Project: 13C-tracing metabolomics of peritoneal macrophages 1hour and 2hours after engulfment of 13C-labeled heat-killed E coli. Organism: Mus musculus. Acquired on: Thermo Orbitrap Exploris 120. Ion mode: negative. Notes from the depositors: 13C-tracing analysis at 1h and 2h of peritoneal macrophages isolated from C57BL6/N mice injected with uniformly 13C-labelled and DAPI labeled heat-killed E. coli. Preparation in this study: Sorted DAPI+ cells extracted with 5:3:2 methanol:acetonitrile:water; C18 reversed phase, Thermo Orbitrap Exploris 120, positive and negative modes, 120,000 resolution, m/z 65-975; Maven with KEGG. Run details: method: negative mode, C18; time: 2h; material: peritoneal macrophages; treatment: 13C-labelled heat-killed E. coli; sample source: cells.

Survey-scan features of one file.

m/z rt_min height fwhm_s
97.328 2.23 8.5e5 12
791.487 2.24 1.6e6 2
535.403 2.24 8.2e5 13
135.895 2.24 1.5e6 9
469.283 2.24 7.7e5 16
750.545 2.24 7.0e5 11
701.594 2.25 1.3e6 10
117.929 2.25 2.6e6 2
329.288 2.25 1.2e6 19
283.264 2.25 9.2e5 19
817.503 2.26 2.0e7 2
136.892 2.26 3.9e6 4
90.834 2.26 7.3e5 2
116.929 2.27 2.5e7 2
767.487 2.27 9.1e5 1
766.539 2.27 8.6e5 11
426.188 2.27 7.2e5 6
867.518 2.27 8.9e6 1
843.518 2.27 4.9e6 3
786.529 2.27 2.6e6 15
618.477 2.27 2.0e6 1
838.561 2.27 1.8e6 12
812.543 2.27 9.6e5 7
882.522 2.27 8.2e5 1
574.451 2.27 6.9e5 2
185.155 2.28 1.8e6 2
533.352 2.28 9.8e5 15
515.450 2.28 7.7e5 2
135.895 2.28 1.5e6 4
297.244 2.28 1.7e6 2
437.128 2.28 6.7e5 2
116.929 2.29 3.3e7 2
793.503 2.29 1.0e7 2
788.545 2.29 2.1e6 18
397.254 2.29 8.5e5 20
445.239 2.29 7.8e6 37
743.487 2.29 1.5e6 2
470.261 2.29 1.3e6 28
839.564 2.29 8.8e5 11
811.533 2.30 1.9e6 11
345.168 2.30 7.4e5 15
869.534 2.31 1.2e7 1
158.939 2.31 2.1e6 5
452.279 2.31 7.2e5 2
769.503 2.31 9.8e6 1
366.223 2.31 2.5e6 5
881.518 2.32 1.7e6 2
165.041 2.32 1.2e6 2
810.529 2.32 3.5e6 13
379.244 2.32 7.1e5 7
907.534 2.33 8.5e5 2
473.349 2.33 8.4e5 3
116.929 2.33 3.5e7 2
91.058 2.33 7.3e5 1
588.467 2.33 1.2e6 2
632.493 2.33 6.8e5 1
819.518 2.34 7.0e7 1
91.058 2.34 3.5e6 1
91.170 2.34 1.5e6 1
847.540 2.34 9.9e5 2
764.551 2.34 7.1e5 1
845.534 2.34 5.9e6 2
136.892 2.34 3.6e6 3
342.173 2.34 1.4e6 12
116.929 2.35 3.5e7 1
857.519 2.35 1.8e7 1
871.549 2.35 1.9e6 1
95.280 2.35 6.9e5 1
846.537 2.36 3.2e6 2
136.892 2.36 3.0e6 2
341.174 2.36 2.4e7 16
311.169 2.36 1.9e6 78
265.148 2.36 1.1e6 47
367.270 2.36 9.2e5 5
883.534 2.37 1.6e7 2
205.160 2.37 2.1e6 2
769.503 2.37 1.9e6 1
760.513 2.37 7.1e5 23
403.138 2.37 7.0e5 17
199.170 2.37 3.5e6 2
909.550 2.37 9.2e5 2
505.375 2.37 6.7e5 2
116.929 2.38 3.7e7 2
795.518 2.38 3.5e7 1
529.466 2.38 2.6e6 2
88.391 2.38 1.5e6 1
344.175 2.38 1.2e6 14
299.259 2.38 1.1e6 3
297.153 2.38 8.7e5 46
381.260 2.38 7.5e5 18
563.249 2.38 6.9e5 18
117.929 2.38 4.5e6 9
271.228 2.38 8.2e5 2
821.534 2.39 1.5e7 2
136.892 2.39 4.0e6 2
833.519 2.39 3.4e6 2
871.550 2.39 2.8e6 1
158.939 2.39 2.6e6 5
134.895 2.40 1.2e7 2
297.244 2.40 6.7e5 3
116.929 2.40 3.6e7 1
859.534 2.40 4.8e6 2
745.503 2.40 4.3e6 2
769.503 2.41 1.7e6 2
847.549 2.41 1.3e6 2
117.929 2.42 4.6e6 3
436.283 2.42 1.6e6 4
116.929 2.42 3.9e7 1
136.892 2.42 3.9e6 3
85.725 2.42 1.3e6 1
771.518 2.42 5.5e7 1
158.939 2.42 2.9e6 3
114.934 2.42 2.1e6 3
443.259 2.42 1.2e6 51
85.836 2.42 1.1e6 1
515.282 2.42 8.8e5 65
843.539 2.43 1.6e6 1
401.141 2.43 1.6e6 19
339.200 2.43 1.0e6 43
871.534 2.43 8.3e5 1
116.929 2.43 3.9e7 4
145.963 2.43 1.9e6 12
869.555 2.44 3.9e6 2
821.534 2.44 1.0e7 1
873.565 2.45 1.2e6 2
158.939 2.46 3.0e6 1
367.269 2.46 1.5e6 5
797.534 2.46 5.2e6 2
909.550 2.46 2.4e6 2
443.242 2.47 2.0e7 36
441.263 2.47 3.1e6 41
446.243 2.47 1.7e6 33
536.381 2.47 1.1e6 68
911.565 2.49 1.6e6 2
367.269 2.49 1.1e6 1
442.266 2.49 7.1e5 37
136.892 2.49 4.0e6 2
847.550 2.49 8.1e5 2
769.503 2.50 2.5e6 1
116.929 2.50 3.9e7 2
136.892 2.50 4.8e6 6
135.895 2.50 1.8e6 13
413.246 2.51 1.1e6 1
339.290 2.51 1.3e6 2
795.518 2.51 8.2e5 2
823.550 2.52 1.4e7 2
367.269 2.52 1.2e6 3
98.394 2.52 8.7e5 2
114.934 2.52 2.1e6 3
98.506 2.52 8.9e5 1
325.184 2.53 1.9e6 79
885.549 2.54 8.4e7 2
98.395 2.54 4.2e6 2
98.507 2.54 1.9e6 1
114.934 2.54 2.1e6 2
911.566 2.54 2.0e6 2
248.080 2.54 7.7e5 16
116.929 2.55 3.8e7 3
136.892 2.55 4.5e6 2
835.534 2.55 2.7e6 3
145.963 2.55 2.0e6 5
327.233 2.56 4.1e6 2
363.210 2.56 1.1e6 2
116.929 2.56 4.0e7 2
530.302 2.56 8.8e5 7
745.503 2.58 2.1e6 2
747.519 2.58 4.3e6 2
771.518 2.59 2.3e6 2
367.269 2.59 1.4e6 2
117.929 2.60 4.4e6 1
135.895 2.60 1.8e6 8
85.949 2.60 1.3e6 1
871.570 2.60 7.2e5 3
773.534 2.60 3.5e7 2
114.934 2.60 2.2e6 1
861.550 2.61 6.8e6 3
132.900 2.61 8.8e5 15
897.586 2.61 8.0e5 3
126.965 2.61 7.3e5 85
158.939 2.63 3.6e6 12
367.269 2.63 1.5e6 6
799.550 2.64 2.7e6 2
557.497 2.64 2.2e6 2
365.249 2.64 6.6e5 8
227.202 2.64 4.7e6 2
114.934 2.64 2.2e6 4
800.553 2.65 1.3e6 2
339.210 2.65 1.9e6 2
303.233 2.66 1.1e7 2
633.529 2.66 1.8e6 2
487.268 2.66 8.1e5 80
365.265 2.68 9.9e7 82
887.566 2.68 2.7e6 3
329.249 2.68 1.8e6 2
253.217 2.68 1.8e6 3
419.330 2.69 7.1e5 2
116.929 2.70 4.0e7 1
441.277 2.71 8.2e5 1
158.939 2.71 3.5e6 3
367.269 2.71 1.3e6 2
117.929 2.72 4.7e6 13
480.310 2.72 1.7e6 6
118.927 2.72 1.3e6 30
769.623 2.73 7.3e5 2
742.539 2.73 6.7e5 18
116.929 2.74 4.1e7 3
158.939 2.74 3.6e6 6
114.934 2.74 2.3e6 4
365.246 2.74 6.7e5 2
365.280 2.74 6.7e5 50
279.233 2.75 4.3e6 2
135.895 2.75 2.1e6 4
609.529 2.75 1.3e6 2
365.249 2.75 7.9e5 8
118.927 2.76 1.2e6 2
367.269 2.77 1.5e6 4
116.929 2.78 3.9e7 4
913.581 2.78 2.4e6 3
135.895 2.79 2.5e6 2
132.900 2.79 1.2e6 11
794.548 2.79 1.1e6 65
391.262 2.79 1.0e6 2
134.895 2.81 2.2e7 6
241.217 2.81 9.9e5 2
798.537 2.81 8.4e5 3
797.533 2.82 1.4e6 3
305.249 2.83 9.4e5 2
114.934 2.84 2.2e6 6
117.929 2.85 4.5e6 3
367.269 2.85 1.5e6 6
116.929 2.85 3.9e7 2
135.895 2.85 2.2e6 2
365.250 2.86 7.6e5 18
721.503 2.86 2.2e6 3
114.935 2.87 1.6e6 1
83.025 2.87 7.1e5 2
112.986 2.87 9.8e5 85
747.518 2.87 8.1e6 3
135.895 2.87 2.1e6 3
417.314 2.87 1.9e6 3
381.337 2.87 1.7e6 3
116.929 2.88 3.8e7 3
158.939 2.88 3.7e6 4
117.929 2.89 4.2e6 1
114.934 2.90 2.1e6 4
773.534 2.90 1.4e6 4
134.895 2.92 2.0e7 3
135.895 2.92 2.3e6 3
367.242 2.93 7.8e5 2
116.929 2.93 3.7e7 3
331.264 2.93 1.6e6 2
724.519 2.95 6.8e5 13
722.513 2.96 5.4e6 27
367.269 2.96 1.4e6 6
134.895 2.96 2.1e7 4
117.929 2.96 4.5e6 4
132.900 2.96 1.1e6 5
863.566 2.97 1.4e6 4
775.550 2.97 1.1e6 3
145.963 2.98 1.3e6 1
572.482 2.98 1.0e6 8
116.929 2.99 3.8e7 2
155.866 3.00 1.0e6 20
117.929 3.00 4.4e6 2
114.934 3.00 2.0e6 6
145.963 3.01 1.9e6 4
369.258 3.01 1.3e6 81
116.929 3.01 3.6e7 2
485.271 3.01 1.6e6 83
431.330 3.01 7.5e5 2
135.895 3.02 2.6e6 4
723.517 3.02 2.4e6 28
255.233 3.02 3.8e7 2
136.892 3.02 7.5e6 32
351.221 3.02 1.8e6 2
137.892 3.02 9.7e5 31
134.895 3.03 2.4e7 4
585.529 3.03 7.7e6 2
367.269 3.03 1.5e6 8
132.900 3.03 1.3e6 4
291.210 3.03 7.5e5 2
729.626 3.03 7.0e5 3
135.895 3.03 2.8e6 12
134.895 3.06 1.6e7 1
281.249 3.07 5.8e6 2
393.296 3.07 8.6e5 76
611.544 3.07 1.1e6 2
117.929 3.09 4.5e6 2
114.934 3.09 2.0e6 4
590.339 3.10 6.7e5 80
145.963 3.14 1.8e6 12
126.965 3.14 6.7e5 40
341.174 3.14 1.1e7 50
117.929 3.14 4.4e6 2
513.356 3.14 9.6e5 70
134.895 3.14 1.8e7 1
153.869 3.15 1.6e6 28
367.269 3.16 1.3e6 3
116.929 3.18 4.1e7 4
114.934 3.18 2.2e6 1
343.171 3.20 4.7e6 49
367.269 3.20 1.2e6 3
132.900 3.20 1.0e6 4
116.929 3.22 4.1e7 1
158.939 3.22 5.2e6 20
275.054 3.22 4.0e6 66
419.152 3.22 1.8e6 62
509.362 3.23 5.4e7 81
587.339 3.23 4.4e6 84
277.051 3.23 2.1e6 64
155.866 3.23 1.2e6 32
367.269 3.23 1.1e6 9
132.900 3.23 1.1e6 15
134.895 3.23 2.1e7 2
135.895 3.23 2.2e6 1
92.928 3.24 7.4e5 17
116.929 3.24 4.1e7 2
116.929 3.25 3.9e7 1
118.927 3.25 1.3e6 6
158.939 3.26 5.1e6 2
393.278 3.26 9.5e5 2
116.929 3.27 3.9e7 1
136.892 3.27 5.7e6 2
114.934 3.28 2.1e6 6
116.929 3.29 3.9e7 1
202.079 3.31 2.8e6 21
153.869 3.31 1.4e6 2
116.929 3.32 4.1e7 2
158.939 3.32 5.2e6 1
136.892 3.32 5.2e6 1
145.963 3.32 1.7e6 2
134.895 3.33 1.6e7 4
114.934 3.33 2.0e6 1
513.366 3.36 8.6e5 71
116.929 3.36 4.1e7 4
158.939 3.36 5.3e6 3
117.929 3.36 5.1e6 19
118.927 3.37 1.2e6 5
158.939 3.37 5.1e6 2
136.892 3.40 5.0e6 4
571.325 3.40 1.3e6 55
145.963 3.41 1.8e6 9
653.459 3.41 1.4e6 51
423.384 3.41 1.1e6 3
134.895 3.41 1.6e7 1
459.361 3.41 1.7e6 3
367.269 3.42 9.7e5 2
135.895 3.44 2.3e6 1
680.549 3.44 1.5e6 32
746.513 3.44 1.1e6 23
367.268 3.44 9.9e5 8
134.895 3.45 1.5e7 1
116.929 3.47 3.8e7 2
132.900 3.47 9.4e5 5
92.928 3.47 9.2e5 11
116.929 3.48 4.2e7 2
134.895 3.49 1.6e7 3
135.895 3.49 1.9e6 4
116.929 3.50 4.0e7 2
775.549 3.53 1.2e6 4
654.462 3.53 7.0e5 48
677.550 3.53 7.1e6 38
512.362 3.53 6.4e6 77
749.589 3.53 1.4e6 26
749.533 3.53 1.2e6 10
401.141 3.53 7.8e5 43
134.895 3.54 1.6e7 4
92.928 3.54 9.7e5 5
569.329 3.54 3.3e6 63
114.934 3.55 2.4e6 1
319.241 3.58 2.3e6 2
379.252 3.58 2.0e6 3
755.527 3.58 8.0e5 31
283.264 3.58 3.4e7 3
613.560 3.58 4.6e6 3
153.869 3.58 1.6e6 18
757.657 3.58 7.5e5 3
202.079 3.59 2.6e6 32
118.927 3.59 1.4e6 13
116.929 3.59 4.8e7 5
114.934 3.59 2.5e6 4
134.895 3.60 1.8e7 3
136.892 3.60 5.8e6 14
135.895 3.60 1.9e6 2
92.928 3.60 1.1e6 7
367.269 3.60 8.3e5 1
135.895 3.61 1.8e6 1
135.895 3.63 2.0e6 1
367.269 3.63 8.8e5 4
134.895 3.64 1.8e7 1
118.927 3.64 1.5e6 2
158.939 3.64 6.6e6 19
216.854 3.64 1.2e6 29
523.378 3.64 8.8e5 38
135.895 3.65 2.0e6 2
367.269 3.65 7.3e5 4
159.939 3.65 8.5e5 49
134.895 3.67 1.5e7 1
116.929 3.68 5.8e7 3
467.287 3.68 7.3e5 6
